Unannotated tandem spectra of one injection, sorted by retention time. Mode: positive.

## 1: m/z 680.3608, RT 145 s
ProductMz	Intensity
70.0665	12.0
86.0981	3.8
116.0702	8.2
131.1177	5.7
189.1221	1.6
195.0780	2.4
212.0958	3.3
213.1217	85.9
225.1160	2.1
225.1299	1.4
227.1009	1.4
229.1539	100.0
240.0902	3.5
242.1482	22.3
282.1514	1.4
309.1633	2.0
320.1124	2.0
321.1270	1.4
324.1867	1.4
337.1486	10.4
357.2137	22.3
379.1885	6.1
452.1763	3.8
452.2128	42.9
478.0897	3.3
478.1884	2.5
492.1454	1.3
492.1653	1.7

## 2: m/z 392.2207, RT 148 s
ProductMz	Intensity
56.0554	5.2
69.0728	5.3
74.0254	12.8
75.0281	5.7
86.0636	4.2
86.0974	56.6
102.0553	3.0
130.0524	7.3
143.1215	3.4
149.0252	19.1
165.1176	2.9
166.0515	100.0
171.1130	2.3
180.1025	4.0
189.1213	11.3
199.1791	41.3
215.1342	12.9
227.1712	9.2
230.1377	1.8
234.1065	4.4
243.1277	4.2
279.1227	5.5
279.1391	28.6
328.1575	2.2
328.2342	2.2
346.1606	2.2
356.1956	2.3
374.1152	4.6

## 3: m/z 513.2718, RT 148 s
ProductMz	Intensity
70.0668	61.8
86.0991	42.8
116.0688	99.1
117.0704	24.9
132.1012	55.6
143.1210	27.6
175.1232	24.4
181.1005	40.3
182.0797	59.1
182.0993	34.2
183.1088	56.1
209.0939	100.0
210.0945	40.1
227.0863	27.8
229.1535	62.8
243.1362	36.0
267.0898	22.6
269.1035	37.8
269.1278	22.7
285.1825	23.4
289.1536	31.4
295.1479	31.7
324.1479	49.8
384.1290	36.1
478.2512	40.3
495.1472	30.8
495.2006	77.0
513.2718	57.4

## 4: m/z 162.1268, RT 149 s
ProductMz	Intensity
65.0396	2.0
77.0405	3.1
78.0330	2.4
91.0551	8.3
104.0479	3.3
116.0510	1.2
117.0559	1.7
118.0641	12.2
119.0714	11.5
130.0659	1.4
133.0510	1.4
144.0776	1.1
146.0959	100.0
147.1032	31.4
162.1263	35.0

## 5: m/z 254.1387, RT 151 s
ProductMz	Intensity
55.0581	19.0
70.0670	12.7
73.0664	11.1
87.0454	100.0
94.0314	13.0
96.0458	35.8
98.0613	13.9
122.0238	12.4
151.0358	15.6
151.0533	9.1
152.0635	29.1
165.0700	20.0
166.0616	10.0
168.0794	11.0
176.0726	16.4
180.0790	38.2
181.0847	17.5
182.0878	17.6
192.0844	15.2
193.0794	16.1
193.0922	20.1
194.0901	13.8
195.0637	28.5
207.0988	9.2
208.1168	22.4
210.1286	14.9
226.1316	10.1
236.0997	20.0

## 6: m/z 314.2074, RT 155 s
ProductMz	Intensity
55.0570	16.0
56.0527	1.6
57.0628	1.5
70.0669	34.7
72.0824	100.0
116.0700	54.8
171.1472	62.6
199.1431	18.3
215.1386	7.3
225.1584	2.3
227.1040	1.2
238.0938	1.1
254.1876	2.2
268.1849	1.2
296.1446	2.4

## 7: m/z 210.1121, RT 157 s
ProductMz	Intensity
65.0407	8.5
67.0565	4.5
70.0665	7.0
77.0420	6.7
80.0514	36.7
81.0590	6.6
82.0398	5.0
86.0592	10.8
87.0434	32.9
93.0596	5.6
94.0656	28.2
97.0268	3.9
97.0336	5.7
104.0502	14.2
108.0445	4.6
109.0522	52.0
121.0275	9.2
122.0589	27.0
124.0762	100.0
125.0229	14.0
134.0577	6.3
136.0752	40.6
148.0701	9.8
149.0844	4.5
164.0714	36.8
164.1024	4.7
192.1004	5.1
210.1108	70.1

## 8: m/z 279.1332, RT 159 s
ProductMz	Intensity
65.0402	4.2
70.0662	31.9
77.0365	2.7
81.0661	2.5
91.0528	1.7
93.0319	5.7
107.0478	1.7
121.0265	15.5
128.0642	5.9
136.0741	6.4
145.0842	2.0
146.0658	2.7
147.0785	3.4
147.0906	6.0
149.0227	100.0
163.0351	1.4
166.0928	1.5
171.0341	2.9
173.0489	4.1
179.1172	2.6
180.1011	1.9
191.1204	3.1
201.0488	16.3
205.0766	2.0
215.1198	1.7
233.1351	4.1
261.1292	7.3
279.1373	15.5

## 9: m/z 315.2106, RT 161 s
ProductMz	Intensity
55.0561	12.5
56.0609	10.5
70.0668	38.1
71.0703	9.9
72.0825	100.0
73.0857	36.7
80.0529	4.7
84.0822	3.9
112.0773	21.4
116.0706	52.6
117.0740	28.3
135.0894	5.8
136.0720	4.6
137.0802	3.5
140.0722	3.8
158.0814	14.3
164.1000	7.6
165.1009	14.6
171.1494	38.8
172.1501	75.9
179.0703	4.7
183.1124	16.5
195.1113	9.4
199.1418	11.2
200.1310	3.5
200.1436	12.3
216.1420	6.6
287.1342	3.4

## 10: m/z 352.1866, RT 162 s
ProductMz	Intensity
55.0578	17.0
72.0830	100.0
91.0561	11.7
119.0524	12.9
120.0792	8.5
123.0411	9.1
132.0766	8.9
132.0867	9.4
134.0620	8.5
136.0756	93.4
143.1169	71.1
147.0373	8.9
165.0550	59.2
171.1116	37.9
171.1532	14.5
178.0845	25.1
182.0795	94.0
190.0875	12.4
190.1124	9.0
197.1298	13.8
204.0682	9.4
205.0866	16.4
206.0751	9.4
230.1312	8.7
249.1308	14.9
253.1122	50.8
306.1505	12.9
334.1737	18.0

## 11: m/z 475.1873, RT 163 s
ProductMz	Intensity
70.0653	12.6
110.0715	26.7
116.0738	12.2
122.0704	15.8
138.0534	51.3
144.0987	10.8
156.0711	20.6
156.0851	11.3
164.0814	34.7
203.0947	19.3
207.0900	15.2
225.0965	39.3
235.0690	36.9
235.1034	100.0
236.0662	13.9
247.1089	11.8
263.0699	28.1
281.0686	34.1
282.1918	22.8
325.1351	10.9
360.1291	17.2
378.1268	48.3
384.1767	26.6
439.1795	17.4
457.1707	32.2
457.2019	51.5
457.2283	16.1
458.1786	14.5

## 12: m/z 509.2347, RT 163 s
ProductMz	Intensity
86.0978	5.6
93.0414	3.9
110.0718	17.0
116.0696	2.4
148.0642	3.5
156.0797	4.6
197.1286	3.1
213.1228	2.3
221.1098	3.3
239.1208	2.0
249.0905	2.5
249.1001	3.0
261.1381	4.1
269.0897	2.1
281.1395	2.1
285.1230	18.0
289.0529	4.1
291.1056	2.2
334.1947	13.1
362.1822	21.8
419.1409	5.9
447.1161	8.4
465.2748	2.1
491.1290	2.1
491.1640	8.1
491.2436	8.5
492.2297	2.1
509.2303	100.0

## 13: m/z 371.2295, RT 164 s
ProductMz	Intensity
70.0668	100.0
73.0484	24.5
86.0986	23.7
133.0146	6.2
141.1011	57.6
147.0653	4.3
163.0589	5.5
169.0969	68.3
173.0909	10.5
178.9603	6.7
183.1476	68.6
192.0883	4.7
203.1390	19.3
211.1436	28.1
222.9356	9.1
239.0976	6.6
248.9891	17.0
250.9644	34.5
265.0243	12.0
266.9991	85.2
268.9848	6.3
281.0498	18.3
282.1798	21.9
300.1907	50.4
335.1696	6.2
353.1392	5.3
355.0686	23.2
371.2330	46.9

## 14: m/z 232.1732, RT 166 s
ProductMz	Intensity
55.0565	10.1
72.0828	24.2
73.0814	4.8
73.0875	7.6
80.0519	16.3
86.0970	84.0
87.1010	100.0
106.0601	5.8
108.0430	13.5
108.0507	6.3
119.0877	7.2
131.0531	17.2
131.0637	4.3
141.9870	4.5
158.0569	5.9
159.0859	8.3
160.0789	5.9
170.0629	11.6
170.0870	6.1
171.0802	11.1
172.0756	4.9
173.0818	4.9
186.0969	10.2
186.1091	14.7
186.1185	9.0
200.0661	4.0
214.0902	6.9
217.0742	15.9

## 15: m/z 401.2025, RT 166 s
ProductMz	Intensity
70.0697	11.2
105.0706	9.2
116.0679	8.6
144.1016	100.0
150.0569	5.3
171.0854	7.6
171.1117	10.9
173.0929	8.6
187.1073	9.9
194.0798	5.1
195.0712	7.1
195.0835	7.6
196.0601	45.5
199.1067	44.5
211.0999	6.3
211.1174	7.9
213.0932	15.4
241.1166	10.1
258.1591	8.2
263.1401	5.3
286.1411	37.9
309.1471	8.9
329.0889	5.3
338.1727	6.7
357.1700	6.9
366.2041	5.6
383.1673	12.8
384.1691	8.5

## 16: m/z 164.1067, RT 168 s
ProductMz	Intensity
77.0385	2.7
78.0341	2.2
80.0506	2.4
89.0380	1.3
91.0549	1.4
92.0519	2.5
93.0590	1.4
104.0508	8.0
105.0564	5.7
106.0655	3.2
117.0528	4.0
120.0455	5.5
120.0774	1.7
122.0629	1.7
130.0637	1.9
131.0684	1.1
132.0492	3.3
133.0522	63.7
134.0599	39.1
136.0744	3.3
146.0605	3.4
147.0630	2.0
148.0746	100.0
149.0820	64.0
164.1055	70.1

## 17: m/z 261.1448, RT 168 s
ProductMz	Intensity
56.0518	100.0
69.0728	10.1
72.0826	5.6
74.0617	12.3
86.0919	17.9
101.0669	5.0
102.0546	94.3
104.0525	4.5
117.0580	8.9
120.0847	10.8
132.0405	9.5
132.0997	12.6
133.0788	5.1
142.0693	5.2
154.0654	5.5
155.0664	6.8
157.0754	5.5
158.0837	7.6
160.0768	10.4
169.1335	15.0
170.0759	7.2
173.0724	10.1
175.0916	18.2
187.0937	7.5
189.0683	7.6
201.0784	10.9
215.1337	29.8
243.1117	24.9

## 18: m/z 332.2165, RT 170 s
ProductMz	Intensity
69.0726	4.2
72.0830	2.4
84.0825	2.6
86.0983	100.0
104.0722	1.8
106.0529	1.9
153.0741	2.7
158.1152	3.3
162.1055	5.7
167.0743	2.4
170.1019	1.9
183.0759	1.8
183.1138	3.5
187.1344	2.8
199.0791	2.2
199.1052	2.4
199.1813	59.1
201.1244	6.1
214.0876	5.1
219.1341	10.4
227.1760	15.8
229.1115	2.2
231.1303	1.8
240.0632	1.8
242.1340	1.8
288.1397	2.0
314.1274	2.6
314.1475	6.1

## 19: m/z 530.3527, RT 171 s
ProductMz	Intensity
69.0726	1.4
70.0671	13.0
72.0845	1.3
86.0963	25.4
116.0698	4.2
143.1166	1.5
183.1461	2.0
185.1624	8.2
189.1227	14.3
199.1795	54.2
213.0875	1.1
213.1587	7.6
227.1744	47.4
229.1541	100.0
230.1046	1.0
247.1143	2.0
302.0945	1.8
302.1218	1.1
302.1486	1.2
302.1696	1.2
302.2081	58.7
512.1411	1.3

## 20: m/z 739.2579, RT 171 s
ProductMz	Intensity
168.0650	12.7
186.0753	9.4
211.1086	10.7
227.0864	8.9
228.0935	8.9
229.1444	13.4
283.0391	61.0
287.1707	7.5
329.1315	32.6
353.1885	11.1
358.1883	16.7
364.1221	11.3
376.1635	20.0
382.1820	23.1
409.1823	9.0
409.2165	9.0
420.1361	9.1
449.1866	31.3
475.1229	100.0
475.1610	16.1
493.1185	16.5
493.1466	40.0
493.1725	23.4
509.2191	10.0
511.1366	27.0
511.2115	15.5
511.2519	20.7
739.2644	62.4

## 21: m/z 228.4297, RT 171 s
ProductMz	Intensity
55.0569	6.0
56.9650	3.5
65.0425	12.3
68.0529	4.2
70.0667	100.0
72.0820	7.3
77.0378	4.0
82.0690	2.8
84.0460	12.6
86.0988	12.8
87.1002	2.9
91.0535	7.8
108.0746	6.3
108.0838	2.6
116.0679	19.7
118.0814	4.4
127.0519	10.3
136.0744	10.7
138.0602	3.6
142.1174	3.6
144.0791	3.7
154.0902	5.1
164.0685	11.1
182.0880	13.7
183.1137	10.3
183.1358	4.1
184.0756	5.5
211.1066	3.0

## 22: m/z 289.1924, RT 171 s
ProductMz	Intensity
55.0575	6.0
56.0517	4.8
56.0614	2.1
60.0483	2.0
69.0730	13.4
70.0647	4.4
72.0827	37.5
73.0856	18.2
76.0407	5.9
82.0680	1.6
84.0481	2.7
88.0410	3.2
98.0977	23.9
110.0739	1.5
118.0777	2.2
128.0670	1.5
130.0705	3.4
143.1173	22.8
144.1026	100.0
171.1105	4.1
172.1212	6.3
183.0867	1.9
199.1264	2.0
203.0804	2.5
215.0864	2.9
243.1441	1.9
273.1262	2.6
274.1323	1.8

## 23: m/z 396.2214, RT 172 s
ProductMz	Intensity
72.0822	11.0
96.0464	10.9
110.0726	29.6
120.0823	11.3
130.0713	6.1
136.0422	16.5
136.0731	20.5
142.0914	5.5
144.0978	8.3
148.0626	6.5
154.0804	6.7
156.0760	75.2
167.0602	7.4
177.0791	6.1
187.1023	5.8
221.1290	100.0
229.1012	8.1
235.1416	21.5
249.1198	8.5
249.1515	12.1
255.1430	31.1
264.1218	6.8
267.1265	25.0
267.1371	12.5
301.1319	15.3
350.1134	5.7
378.1639	6.7
378.2079	7.4

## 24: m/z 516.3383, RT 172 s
ProductMz	Intensity
70.0669	15.1
72.0828	2.6
86.0971	3.7
116.0717	6.4
125.0752	1.2
143.1180	16.7
144.1037	1.7
157.1354	2.7
171.1133	19.2
185.1238	1.3
195.0750	1.7
197.0585	1.7
199.0714	1.3
215.1422	1.4
216.0968	2.0
217.1055	1.4
217.1499	1.2
228.0680	1.5
229.1548	100.0
270.1907	2.0
286.1918	1.2
288.1933	16.1
298.1270	2.5
383.2147	2.3
384.1860	1.7
401.2230	2.0
499.2450	1.5
499.2731	2.2

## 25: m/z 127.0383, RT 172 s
ProductMz	Intensity
50.0192	2.1
51.0243	3.6
52.0315	1.5
53.0028	1.4
53.0103	0.7
53.0410	20.8
55.0199	7.4
62.0147	0.8
63.0264	1.6
67.0202	2.5
68.9989	6.5
71.0138	3.7
79.0511	0.5
81.0331	4.4
83.0123	0.5
97.0282	2.4
109.0257	13.7
125.0218	2.0
125.0275	1.9
127.0372	100.0

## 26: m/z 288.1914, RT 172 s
ProductMz	Intensity
55.0573	12.9
57.0599	1.8
70.0666	1.6
71.0509	2.0
72.0828	100.0
82.0662	1.6
83.0687	1.4
100.0760	5.1
101.0774	2.6
118.0861	3.0
128.0711	10.8
129.0721	12.6
143.1170	65.9
144.1008	2.8
145.1043	1.8
171.1117	14.4
174.0929	1.3
217.1566	6.5
242.1079	2.5
270.1520	1.1

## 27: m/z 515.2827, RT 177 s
ProductMz	Intensity
86.0975	36.3
129.0635	22.2
157.1340	78.3
185.1264	59.8
195.0791	35.3
196.0609	84.0
198.0807	22.9
213.0877	23.8
216.0991	68.2
230.1122	64.0
240.1642	30.3
270.0934	24.1
286.1776	27.6
311.1776	25.9
331.1645	41.6
339.0981	82.6
354.2145	27.6
355.1876	50.7
382.1930	54.2
382.2219	28.7
383.0429	28.7
385.0882	25.6
385.1705	41.6
400.2182	68.5
497.2599	100.0
498.2411	76.4
498.2676	36.4
515.2896	95.9

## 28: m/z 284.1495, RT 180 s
ProductMz	Intensity
73.0658	7.9
77.0412	5.2
78.0368	5.2
84.0452	4.6
94.0671	4.4
106.0669	5.8
109.0541	5.0
122.0595	55.1
124.0733	7.0
133.0478	4.7
134.0608	45.4
148.0805	5.5
152.0690	20.8
166.0816	7.3
167.0709	14.9
178.0626	4.8
180.0754	8.2
196.0703	7.0
208.0732	8.5
222.0781	5.1
222.1051	11.4
236.1261	100.0
238.1101	5.6
248.1236	22.1
254.0751	6.5
266.1074	9.2
266.1371	80.6
284.1468	37.7

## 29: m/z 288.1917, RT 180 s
ProductMz	Intensity
55.0568	14.2
71.0704	2.3
72.0819	100.0
77.0421	1.4
84.0775	1.6
112.0741	1.8
118.0838	14.0
129.0702	1.5
143.0639	1.4
143.1162	41.7
144.1017	4.9
145.0690	1.8
145.1035	7.2
147.0860	1.8
171.1106	20.8
175.0795	1.4
182.0836	1.4
186.0912	2.0
187.0572	2.2
189.1236	29.9
198.0499	1.5
202.0814	2.6
202.0992	1.5
203.0744	1.5
242.0546	2.3
242.1290	2.7
270.0962	6.0
271.1423	2.5

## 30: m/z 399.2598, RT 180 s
ProductMz	Intensity
69.0718	1.3
70.0670	30.8
72.0825	3.0
86.0962	20.8
116.0805	1.8
129.0601	2.9
144.1034	1.3
154.0522	2.4
169.0705	3.3
177.0480	1.7
185.0684	1.5
185.1680	16.0
187.1073	100.0
195.0203	1.6
197.1305	4.1
205.0744	1.6
207.0557	1.6
213.1309	2.8
229.1442	2.5
267.0960	2.3
281.0471	1.9
283.1009	1.4
284.0998	1.4
286.1631	3.3
313.1224	2.0
335.1417	3.1
353.2082	4.2
363.1438	1.6

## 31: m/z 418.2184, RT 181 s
ProductMz	Intensity
69.0723	5.0
72.0821	3.4
76.0406	3.6
84.0770	2.4
86.0972	13.2
98.0981	10.3
116.0717	4.9
130.0480	3.9
144.1018	100.0
145.1030	2.8
187.1412	2.2
198.0810	4.4
203.1077	2.9
203.1215	2.0
217.1198	5.1
220.0880	4.7
247.1223	2.2
247.1356	3.6
257.1842	30.6
285.1800	6.5
301.1382	4.0
356.1638	4.3
372.1750	2.2
374.1406	2.2
382.0741	2.2
400.1248	2.9
400.1954	3.4
418.2141	12.2

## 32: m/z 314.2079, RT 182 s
ProductMz	Intensity
55.0573	4.4
70.0671	85.8
72.0830	23.2
98.0596	1.8
116.0693	5.0
126.0578	1.8
169.1327	13.6
171.1501	4.5
197.1296	9.6
215.1394	100.0
255.1148	1.2
314.2121	10.5

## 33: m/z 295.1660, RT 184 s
ProductMz	Intensity
77.0408	6.0
86.0640	3.3
86.0978	100.0
91.0545	14.2
95.0488	3.5
119.0497	12.6
121.0834	4.6
123.0427	10.5
134.0572	4.8
135.0447	5.2
136.0743	58.6
147.0462	16.1
150.0761	21.7
151.0369	6.5
162.0895	4.5
165.0560	32.5
178.0958	6.3
180.1063	7.1
181.0887	3.2
182.0786	25.4
205.1105	3.4
231.0595	3.6
231.1050	5.4
249.1582	5.6
259.1517	4.8
277.1167	7.4
277.1595	7.9
295.1654	24.4

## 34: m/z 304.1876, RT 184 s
ProductMz	Intensity
55.0575	18.8
57.0641	3.6
60.0463	20.7
72.0827	100.0
86.0959	3.3
87.0592	2.8
111.1205	3.2
114.0899	6.1
118.0878	20.2
121.0660	3.4
141.1009	4.8
143.1172	5.5
145.0569	3.7
158.0794	4.3
159.0579	2.6
159.1127	79.6
169.0905	4.6
169.1008	3.7
177.0569	5.9
184.0721	3.0
187.1072	33.5
205.1181	66.9
216.0601	6.0
230.1151	4.1
258.0783	7.1
258.1248	3.3
286.1534	6.9
286.1845	4.3

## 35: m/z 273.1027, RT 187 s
ProductMz	Intensity
55.0586	4.3
72.0821	11.1
84.0827	11.0
100.0385	3.3
115.0501	3.9
125.0366	5.2
130.0882	10.5
139.0873	4.1
142.0839	9.1
143.0436	19.7
153.0303	6.3
154.0626	5.0
157.0955	10.1
167.0806	16.5
168.0718	3.3
170.0653	5.9
171.0385	4.7
171.1173	3.6
173.0710	6.1
182.0828	4.9
183.0913	5.3
185.0922	100.0
197.1067	3.4
209.0932	9.4
213.0883	8.6
227.0917	22.9
255.0827	4.1
255.1017	14.2

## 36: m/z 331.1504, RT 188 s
ProductMz	Intensity
69.0720	9.7
84.0458	100.0
86.0978	14.2
102.0576	14.2
130.0487	50.1
137.0513	11.5
143.1182	11.7
148.0609	23.9
153.0518	10.6
156.0772	25.3
167.0778	22.2
170.0813	19.2
181.0726	9.9
187.1396	11.7
187.1538	14.3
188.1488	16.8
195.0736	36.8
196.0803	10.3
211.0991	10.7
213.1139	14.3
215.1320	13.5
225.0597	9.2
241.0820	36.1
259.0976	10.9
285.0764	24.8
285.1359	16.6
295.1296	10.5
313.1347	23.7

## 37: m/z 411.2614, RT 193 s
ProductMz	Intensity
70.0668	28.3
72.0824	9.2
116.0699	11.1
171.1480	8.6
199.1439	3.1
213.1227	100.0
243.0449	1.1
273.0538	1.1
347.1814	1.3
393.1226	1.0

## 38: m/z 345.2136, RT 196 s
ProductMz	Intensity
55.0563	16.3
57.0595	3.9
69.0717	10.0
70.0654	3.2
72.0829	100.0
86.0973	93.5
128.1116	2.9
129.1008	91.0
143.1196	20.6
144.0995	12.3
152.0319	7.1
157.0979	53.3
171.1119	42.0
175.1085	46.2
182.0779	4.3
183.0714	5.2
183.0857	2.6
209.1036	3.7
225.1614	6.7
229.1153	4.8
232.1250	21.3
253.0844	6.1
257.1237	3.1
270.1771	17.8
285.1264	4.3
299.0947	3.3
327.1484	10.4
328.0884	5.8

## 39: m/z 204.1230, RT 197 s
ProductMz	Intensity
55.0568	27.1
56.0531	19.1
57.0746	1.8
59.0523	5.2
65.0395	1.9
67.0569	5.7
67.0690	1.6
68.0513	1.6
69.0599	2.0
70.0679	1.5
71.0734	1.0
74.0261	1.4
76.0401	1.0
77.0398	1.2
82.0659	4.0
84.0823	100.0
86.0977	5.6
98.1006	2.4
102.0921	2.4
104.0564	1.2
130.0863	89.9
130.1191	8.5
144.0962	1.4

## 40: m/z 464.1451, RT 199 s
ProductMz	Intensity
113.9632	19.6
169.0181	100.0
183.0213	17.9
186.0205	18.1
187.0284	27.2
210.1163	22.9
211.1127	17.0
225.1262	16.8
227.0489	35.3
228.0573	50.0
231.0185	31.7
243.1359	15.1
245.0349	43.0
282.1053	98.3
285.0921	18.9
287.0865	15.5
305.0543	18.7
305.0788	78.3
305.1123	15.1
321.0979	23.7
349.1501	27.6
367.1833	23.4
372.1017	67.8
428.1370	16.9
446.1156	30.1
446.1825	24.7
446.2084	32.3
447.2147	19.4

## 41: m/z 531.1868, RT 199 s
ProductMz	Intensity
113.9638	6.9
130.0882	5.8
153.9876	6.6
169.0177	18.6
173.0035	9.0
182.9849	6.6
185.0374	22.4
199.0478	7.5
227.0471	33.7
228.0578	21.9
229.1551	7.7
230.0522	5.3
241.0941	7.3
252.1086	6.8
254.1046	9.7
257.1522	7.5
282.1026	100.0
285.0915	15.9
313.0942	9.7
342.0755	15.6
361.1338	6.0
371.1048	6.8
372.0968	73.2
495.1837	5.2
513.1870	6.2
513.2062	6.2
513.2606	5.3
513.3050	6.2

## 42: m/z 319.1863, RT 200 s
ProductMz	Intensity
55.0579	11.6
57.0587	1.5
58.0663	1.1
72.0827	100.0
73.0856	1.6
84.0472	1.2
86.0962	2.3
114.0591	1.4
114.0913	72.7
118.0861	41.7
128.1102	1.2
142.0849	27.9
159.0878	1.4
160.0664	1.5
160.0949	53.3
174.1321	1.9
207.0812	1.0
219.1500	2.1
220.1394	1.8
260.1424	1.6
291.1756	1.0
301.1056	2.9
319.1834	1.7

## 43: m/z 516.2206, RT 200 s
ProductMz	Intensity
97.9947	1.7
116.0686	1.6
138.0244	4.4
152.0378	8.2
154.0533	5.1
198.0428	66.7
205.0948	1.4
216.0505	6.2
228.0700	1.5
258.0605	3.2
269.1196	9.7
282.1189	1.2
283.0952	1.7
313.1339	1.3
315.1212	4.2
356.0015	1.4
357.1338	100.0
375.1365	1.4
375.1447	2.4
426.1435	1.5
498.2176	5.0
498.2743	2.2

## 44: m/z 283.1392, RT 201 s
ProductMz	Intensity
53.0444	6.7
70.0660	23.2
71.0502	19.4
84.0465	4.2
108.0454	14.2
117.0573	13.6
119.0606	5.8
126.0557	26.4
131.0669	5.2
132.0784	7.9
138.0530	16.1
150.0858	5.1
152.0691	23.3
160.0674	4.8
160.0786	16.8
161.0597	7.7
165.0576	4.9
178.0860	75.3
181.0945	9.7
196.0965	20.3
220.0899	9.0
223.0984	5.7
223.1123	7.4
224.0924	23.8
237.1306	9.4
265.1378	6.8
266.1138	5.0
283.1373	100.0

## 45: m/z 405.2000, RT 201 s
ProductMz	Intensity
86.0624	63.2
86.0977	83.3
87.1045	27.3
96.0422	26.8
132.0615	58.3
136.0793	68.3
142.0474	27.9
143.0432	83.6
166.0831	37.7
167.0745	55.5
183.1001	37.0
187.0690	90.8
202.0037	27.7
204.1166	44.6
204.1402	25.1
210.1217	39.6
211.1115	34.1
229.1272	47.3
231.1171	23.7
241.0786	24.2
249.1585	49.3
274.0982	58.2
324.1459	28.1
333.1174	57.0
342.1722	43.3
361.0639	37.1
370.1718	30.0
388.1637	100.0

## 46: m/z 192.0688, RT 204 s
ProductMz	Intensity
53.0419	6.4
55.0610	5.5
56.0525	90.0
56.9670	2.2
57.0364	5.9
57.0416	2.2
61.0128	100.0
68.0518	13.6
72.0795	5.8
72.9378	3.3
74.0267	8.8
74.0597	4.2
77.0419	5.1
81.0317	4.8
84.0471	6.2
87.0284	13.6
98.0598	67.0
99.0417	3.9
102.0510	14.7
102.0610	3.0
104.0508	68.5
130.0645	5.5
133.0292	47.3
144.0629	41.8
146.0638	11.2
150.0565	29.1
164.0719	7.5
174.0895	2.6

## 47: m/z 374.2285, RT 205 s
ProductMz	Intensity
69.0713	7.8
70.0665	2.2
72.0839	1.9
84.0442	5.4
85.0882	1.6
86.0977	100.0
102.0533	2.3
114.0894	2.0
130.0463	6.5
133.0568	2.2
144.1003	2.0
148.0607	15.6
154.0849	2.0
184.0966	1.9
199.1806	59.4
199.9915	1.7
211.1486	1.7
227.1736	27.4
251.9990	2.2
256.0495	5.1
261.1436	46.7
267.9889	3.5
268.9844	2.3
269.9986	8.3
314.0522	1.7
328.1538	3.0
356.1555	4.9
374.2302	5.2

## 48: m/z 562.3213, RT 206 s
ProductMz	Intensity
70.0666	3.5
72.0832	3.5
74.0604	3.6
86.0944	29.3
86.1010	9.2
112.0841	2.2
153.0644	12.9
189.1206	20.8
197.1297	5.9
199.1795	86.4
201.1266	3.0
207.0650	1.5
209.0008	4.5
226.1124	1.6
227.1754	97.8
261.1234	3.4
279.0752	3.5
280.1017	7.0
283.0821	5.3
284.1147	3.5
284.1681	10.6
302.2104	100.0
319.1283	1.9
447.1877	4.4
498.1447	4.7
502.1214	4.7
544.1677	19.5
544.2484	9.7

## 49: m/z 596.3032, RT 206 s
ProductMz	Intensity
70.0642	10.8
84.0474	11.9
86.0997	19.0
163.0579	11.0
181.0930	20.3
183.1537	11.7
213.1239	9.4
222.0762	6.4
223.0711	9.7
242.1448	16.8
257.1296	38.0
259.0817	6.9
261.1279	17.4
272.0786	10.7
299.0693	14.9
315.0296	11.5
318.1081	3.8
322.1671	15.5
336.1566	15.8
336.1915	11.9
338.1032	11.9
339.1973	11.9
388.2254	17.0
395.2054	21.4
432.1218	13.4
578.2672	10.4
578.3249	25.9
596.3007	100.0

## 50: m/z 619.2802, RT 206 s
ProductMz	Intensity
86.1007	5.7
134.0457	43.9
197.1296	44.5
198.1284	10.6
198.1387	8.7
213.1239	4.8
225.1250	7.4
226.1141	8.7
233.0835	5.0
245.0932	5.8
249.0512	10.8
261.1252	29.6
262.1273	25.5
267.0626	63.1
285.0847	5.7
299.0703	7.9
358.1610	16.1
358.1754	6.3
359.0296	6.0
359.0414	5.5
359.1111	72.1
359.1573	13.3
359.1776	5.6
359.2526	8.7
487.1704	7.3
527.1787	100.0
601.2177	15.5
601.2562	7.8

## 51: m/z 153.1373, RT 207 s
ProductMz	Intensity
53.0414	3.1
54.0379	3.2
69.0602	2.4
70.0666	13.3
77.0362	6.3
80.0491	6.4
97.0638	14.2
108.0651	4.5
123.0612	16.8
123.0907	100.0
124.0978	22.4
135.0869	15.9
153.1370	29.4

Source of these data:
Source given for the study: vinegar
MS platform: Agilent 5977B,  TripleTOF5600
Run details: material: commercial vinegar
Study: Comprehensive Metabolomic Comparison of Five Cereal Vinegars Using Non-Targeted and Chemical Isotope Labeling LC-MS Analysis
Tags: GC-MS, LC-MS
Repository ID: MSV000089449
